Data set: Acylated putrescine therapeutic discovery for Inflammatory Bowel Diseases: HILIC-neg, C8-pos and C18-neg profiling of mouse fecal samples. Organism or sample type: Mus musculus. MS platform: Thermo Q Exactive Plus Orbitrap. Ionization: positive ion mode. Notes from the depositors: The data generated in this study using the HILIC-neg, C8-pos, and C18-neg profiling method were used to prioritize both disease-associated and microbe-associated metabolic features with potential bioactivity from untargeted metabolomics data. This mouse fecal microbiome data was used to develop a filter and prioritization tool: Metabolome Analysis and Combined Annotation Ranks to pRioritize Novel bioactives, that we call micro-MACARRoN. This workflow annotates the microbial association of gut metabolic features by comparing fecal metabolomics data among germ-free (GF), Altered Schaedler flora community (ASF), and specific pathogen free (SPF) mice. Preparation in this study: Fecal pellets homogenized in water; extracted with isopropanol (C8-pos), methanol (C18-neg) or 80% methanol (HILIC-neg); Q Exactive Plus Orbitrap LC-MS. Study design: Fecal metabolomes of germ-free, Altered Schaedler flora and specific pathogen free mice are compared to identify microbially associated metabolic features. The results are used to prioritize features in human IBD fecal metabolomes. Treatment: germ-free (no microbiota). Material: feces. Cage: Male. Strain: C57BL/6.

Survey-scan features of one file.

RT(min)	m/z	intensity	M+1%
5.34	738.604	4.1e6	36
5.35	247.242	4.2e6	-
5.35	388.341	4.0e6	24
5.35	414.338	1.7e6	26
5.35	379.281	6.4e7	22
5.35	346.273	5.4e6	22
5.35	735.574	3.7e6	52
5.35	395.255	1.6e6	26
5.37	400.322	3.2e6	22
5.37	381.287	1.9e6	-
5.37	717.544	8.8e6	40
5.37	464.313	2.4e6	23
5.37	716.547	2.0e6	-
5.37	743.559	4.3e6	47
5.38	753.615	1.6e6	49
5.38	322.274	6.8e6	21
5.39	405.277	2.5e6	24
5.39	379.262	2.6e6	22
5.40	599.434	4.9e6	37
5.40	299.277	2.1e6	11
5.40	327.229	2.0e6	23
5.40	303.229	4.7e6	20
5.41	298.274	1.2e7	-
5.41	325.211	5.9e6	19
5.41	621.416	2.9e6	-
5.41	319.194	2.6e6	-
5.41	605.451	2.0e6	42
5.42	363.252	8.6e6	25
5.42	428.315	1.8e6	29
5.44	524.371	6.2e7	29
5.45	546.352	8.2e6	31
5.46	482.324	9.9e6	25
5.53	417.368	1.9e6	26
5.54	408.308	6.6e6	24
5.55	345.300	9.5e6	23
5.55	362.326	4.7e6	23
5.55	739.500	1.4e6	45
5.55	367.282	2.1e7	-
5.55	327.289	3.6e6	20
5.57	368.285	4.6e6	-
